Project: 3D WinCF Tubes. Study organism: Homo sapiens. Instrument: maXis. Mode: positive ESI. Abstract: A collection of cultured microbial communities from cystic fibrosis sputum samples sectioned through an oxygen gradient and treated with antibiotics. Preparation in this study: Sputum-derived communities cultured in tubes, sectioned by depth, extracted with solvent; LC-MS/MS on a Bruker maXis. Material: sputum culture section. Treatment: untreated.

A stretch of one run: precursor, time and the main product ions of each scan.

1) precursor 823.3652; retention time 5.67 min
129.1011 88, 184.0722 96
281.1432 87, 282.9916 137
340.9608 87, 345.2282 85
355.2802 113, 359.0320 150
365.0889 115, 409.1591 466
415.2097 80, 436.9533 80
437.0696 82, 437.1935 1000
437.2650 82, 438.1952 655
484.7625 87, 537.9308 82
577.8195 110, 586.0242 85
591.1652 93, 639.3231 83

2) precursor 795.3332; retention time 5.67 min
129.0536 87, 135.0051 76
150.9784 99, 166.1637 88
195.0711 104, 268.9969 90
296.9985 74, 298.9578 91
387.1851 169, 409.1618 1000
409.2304 105, 410.1697 221
411.1718 77, 437.1933 217
452.0319 79, 487.9539 99
516.1545 94, 562.7147 87
616.8664 79, 616.9503 84
734.9200 98, 746.0143 77

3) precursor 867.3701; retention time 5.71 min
162.0476 53, 184.0775 40
243.0132 40, 269.7145 55
314.3426 40, 347.0143 46
411.3119 43, 424.1870 41
437.1890 102, 438.2021 93
453.1664 1000, 453.2467 81
454.1707 183, 456.1754 43
491.1688 42, 522.1147 37
540.9500 48, 568.3682 37
569.0082 57, 604.9221 38
617.0684 37, 626.8894 52

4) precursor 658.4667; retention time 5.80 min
119.0826 54, 134.9987 52
204.0850 60, 215.9937 49
235.0015 70, 244.2631 1000
245.2644 132, 246.2466 62
259.0135 51, 266.8882 47
294.1752 59, 349.9829 58
375.0500 54, 388.9783 62
428.3197 58, 437.0443 58
437.2000 123, 487.0055 54
505.1307 60, 511.1177 66
538.7882 65, 599.8235 60

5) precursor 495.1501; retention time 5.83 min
100.9436 66, 119.0826 87
124.1176 94, 128.1090 80
143.0943 97, 164.9359 89
171.1225 130, 242.9419 49
259.0871 49, 261.2160 72
264.7491 64, 300.8647 72
333.0381 74, 360.7337 53
394.2930 49, 402.2031 62
419.2434 97, 437.1877 1000
438.1939 151, 439.1982 82
445.2527 53, 461.0146 64

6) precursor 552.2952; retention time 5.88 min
100.9736 127, 104.9899 140
120.0892 124, 121.0654 161
123.1120 156, 139.0851 134
140.0658 265, 185.0092 138
214.0903 124, 219.2165 131
307.0023 134, 319.1222 147
347.0440 129, 366.8990 145
415.2723 199, 423.7859 124
437.1934 1000, 438.1945 351
439.1973 122, 460.8824 127
545.9642 138, 550.6243 328

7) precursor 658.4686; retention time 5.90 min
117.0889 108, 119.0853 108
124.9985 113, 131.0462 88
240.1461 94, 242.2839 148
243.2799 96, 244.2625 1000
245.2655 258, 281.1365 106
306.9710 98, 349.1209 135
361.9809 99, 368.7481 125
419.1663 89, 437.1918 346
438.1911 179, 456.8585 103
463.1813 93, 500.1486 93
543.1440 98, 585.1678 105

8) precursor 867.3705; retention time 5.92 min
118.0891 30, 261.8205 22
304.0836 26, 309.2495 27
355.4075 20, 376.2215 21
437.1942 54, 438.1989 33
439.1927 32, 453.1664 1000
454.1703 350, 455.1700 151
599.8531 21, 629.2509 22

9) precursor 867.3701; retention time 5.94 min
437.1907 50, 453.1671 1000
453.2375 41, 454.1725 237
455.1697 106, 456.1710 26

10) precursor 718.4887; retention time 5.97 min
91.0524 57, 184.0694 59
224.2335 60, 231.0053 58
286.2713 64, 287.1633 54
296.0158 52, 304.2856 1000
305.0096 79, 305.2863 343
306.2899 102, 306.9639 49
387.0009 48, 391.3814 50
433.2780 55, 437.1929 340
437.2604 54, 439.2000 57
453.1607 49, 484.3201 51
567.1981 63, 576.4995 104

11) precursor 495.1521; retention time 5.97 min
84.0761 78, 89.0603 98
124.9873 96, 162.0509 82
175.0322 78, 250.1786 98
266.1677 76, 299.2188 61
300.9544 79, 303.1279 70
314.9564 75, 336.9968 69
363.1692 69, 415.2681 82
427.5261 67, 437.1920 1000
437.2745 62, 437.6845 85
438.1925 410, 438.7373 62
439.1891 62, 444.2842 62

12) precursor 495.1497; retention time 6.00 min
84.0761 99, 124.9939 95
142.9992 76, 159.1162 82
161.0125 107, 165.9176 78
184.0747 104, 191.1318 92
201.0408 89, 202.1302 125
229.7592 93, 239.8256 81
259.0966 84, 301.9967 82
436.7534 73, 437.1915 1000
437.2563 93, 438.0261 92
438.1916 402, 439.0247 84
450.9966 98, 453.1522 70

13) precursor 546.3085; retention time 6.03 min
70.0030 141, 86.0950 128
98.9729 132, 119.0864 456
128.1068 124, 129.0558 130
133.0633 124, 134.0650 158
182.9465 168, 233.0706 149
235.0504 128, 259.0601 207
294.9840 154, 385.3409 126
436.9822 132, 437.1927 1000
438.1978 405, 439.2957 132
472.1744 186, 473.1382 141
511.1056 162, 513.1014 149

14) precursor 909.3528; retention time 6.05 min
135.0080 98, 150.1246 98
361.0584 78, 398.9169 83
404.9106 78, 412.2194 90
435.1555 115, 437.1025 90
437.1910 1000, 438.1956 342
440.7216 81, 471.1683 81
491.1349 262, 492.1198 91
495.1542 310, 497.1446 235
499.1070 91, 556.0194 86
596.8429 102, 811.0607 93
867.3549 86, 907.3342 80

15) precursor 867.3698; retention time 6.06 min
437.1943 20, 453.1674 1000
454.1702 298, 455.1667 124
456.1653 29

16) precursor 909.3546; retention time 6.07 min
132.9876 46, 169.1544 53
253.0685 75, 269.0488 52
286.9890 49, 305.2874 51
355.0625 56, 408.7998 59
437.1931 1000, 438.1973 217
439.2079 94, 443.9113 47
491.1378 191, 492.1320 74
495.1470 149, 495.2230 58
498.1496 59, 499.1128 60
499.1595 105, 563.4783 62
673.3601 58, 790.0145 81

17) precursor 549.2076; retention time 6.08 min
97.9541 113, 107.0592 128
119.0846 191, 120.0554 91
120.0891 104, 121.0651 111
134.0764 85, 135.0033 91
135.0545 207, 136.0574 111
138.0858 108, 175.9670 96
182.9518 82, 185.0091 96
202.1047 85, 241.1512 126
245.1467 104, 298.3476 92
357.2346 104, 437.1948 1000
438.1949 261, 471.1702 96

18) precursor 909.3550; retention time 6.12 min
212.1460 27, 302.1801 27
422.6860 32, 436.1018 26
437.1925 1000, 437.4271 37
438.1965 248, 438.3089 35
439.2003 98, 440.9890 28
465.2844 30, 471.1676 63
491.1312 36, 495.1509 156
496.1620 36, 497.1507 66
499.1661 158, 499.2332 42
500.1620 41, 621.0899 27
694.9799 32, 868.3687 26

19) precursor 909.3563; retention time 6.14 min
110.1105 48, 149.0136 45
177.1267 57, 190.9149 58
266.7812 44, 347.1737 55
399.7394 48, 437.1920 1000
437.2535 53, 437.9135 55
438.1933 349, 439.1981 105
453.2375 51, 490.1386 111
492.1279 45, 493.3080 46
494.5539 45, 495.1544 216
495.2016 68, 496.1481 69
497.1551 127, 499.1580 146

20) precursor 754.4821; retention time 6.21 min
135.0011 81, 138.0625 49
164.0028 57, 184.0723 134
246.1282 61, 298.8030 48
302.8022 52, 340.0178 52
410.9692 50, 437.1950 1000
438.1954 298, 439.1998 92
440.2029 48, 453.1665 85
454.1699 70, 479.2849 51
500.1617 51, 544.0475 51
626.1479 49, 682.0750 55
711.9402 130, 714.9456 63

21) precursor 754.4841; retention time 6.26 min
125.0007 112, 139.1109 115
184.0760 147, 233.0766 100
271.1595 114, 295.9783 125
343.3322 123, 371.1950 104
373.9769 110, 399.0044 108
428.2828 186, 430.9197 123
437.1930 1000, 438.1950 585
440.2210 125, 454.1855 98
455.9665 147, 486.0717 117
580.9485 100, 585.9854 141
626.0933 98, 711.9612 190

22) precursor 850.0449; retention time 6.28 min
101.0574 148, 137.1274 154
157.0842 101, 176.0647 105
184.0775 120, 196.8658 122
227.1692 114, 308.9488 120
353.2744 124, 415.2154 215
437.1932 454, 438.1938 134
476.8986 134, 577.9480 114
661.5955 122, 758.9479 128
805.4261 103, 808.0015 1000
808.0806 148, 808.1878 120
809.0095 442, 809.9853 101

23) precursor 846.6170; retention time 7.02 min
52.0054 106, 184.0729 462
193.1406 135, 265.1795 127
283.0182 139, 291.2165 122
302.2213 110, 358.0543 114
359.0329 112, 367.2263 108
370.1195 110, 375.0809 102
405.2747 116, 411.2997 108
477.3285 118, 562.9171 127
575.5281 125, 619.0748 118
661.6140 219, 662.6026 137
779.6232 108, 808.0015 1000

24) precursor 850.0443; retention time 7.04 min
89.0565 135, 104.1087 121
117.0931 119, 184.0723 193
204.0851 117, 248.2440 97
268.2018 107, 323.3475 121
401.2031 96, 472.7187 111
552.4581 97, 571.3340 144
584.9944 109, 661.6149 253
662.6245 152, 675.9671 105
688.8459 113, 807.2213 96
808.0002 1000, 809.0005 135
809.0579 105, 845.7190 103

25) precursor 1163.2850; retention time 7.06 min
104.1077 49, 135.0012 48
137.0063 50, 140.0691 53
142.9921 54, 180.9755 50
207.1120 43, 241.0679 40
242.2823 1000, 243.2887 371
247.1302 55, 309.2493 39
311.2101 49, 327.0218 50
495.4027 47, 726.5634 42
867.4485 43, 880.3766 43
922.0110 112, 923.0060 55
964.9308 49, 1156.0873 61

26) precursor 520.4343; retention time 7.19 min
102.0872 128, 105.1202 87
112.0946 96, 149.0329 98
184.0720 71, 184.9036 85
221.1661 96, 240.9999 79
242.2818 1000, 243.2895 133
265.0208 74, 270.0246 62
279.0889 101, 279.1686 92
288.9682 73, 351.0695 78
353.2332 100, 358.2685 90
378.9869 93, 396.0078 60
447.1714 59, 473.1378 81

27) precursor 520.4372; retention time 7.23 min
103.1222 125, 105.0346 108
125.0058 164, 125.0362 116
135.0007 113, 164.9359 108
177.1028 137, 184.0721 347
202.1217 118, 242.2846 1000
243.2877 137, 244.2822 111
262.1293 128, 279.9465 111
289.2624 176, 327.1117 118
343.2339 130, 385.2627 108
386.2114 130, 399.0797 123
487.2820 116, 501.3092 154

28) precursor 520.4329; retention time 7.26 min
119.0848 129, 124.9972 151
140.0644 119, 145.9285 189
148.9554 143, 149.0206 143
162.1117 117, 184.0735 757
190.9423 121, 196.0884 165
240.0958 131, 242.2037 151
242.2838 1000, 243.2843 114
244.2667 151, 280.0962 124
280.2160 175, 281.9891 143
291.9531 148, 313.1841 121
329.2220 143, 425.3874 136

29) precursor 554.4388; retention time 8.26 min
96.9298 128, 97.1021 132
115.0371 148, 123.1161 170
128.1045 132, 133.0816 170
137.1669 128, 149.0451 115
168.0858 157, 173.0783 150
186.9392 152, 202.1132 185
283.2652 130, 330.9879 132
340.3220 1000, 341.3248 227
365.0619 150, 400.2320 148
411.3600 124, 509.8776 130
551.6389 238, 554.4396 115

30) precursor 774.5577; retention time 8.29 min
114.0882 62, 123.9980 75
124.9967 63, 135.0081 62
146.0966 65, 157.9698 61
184.0726 1000, 185.0741 122
186.0751 111, 195.0053 63
264.2670 130, 339.2923 112
454.3929 63, 592.5663 81
607.2170 58, 693.9815 187
711.5211 74, 736.0406 101
758.5668 71, 771.5663 63
772.6185 58, 774.5598 91
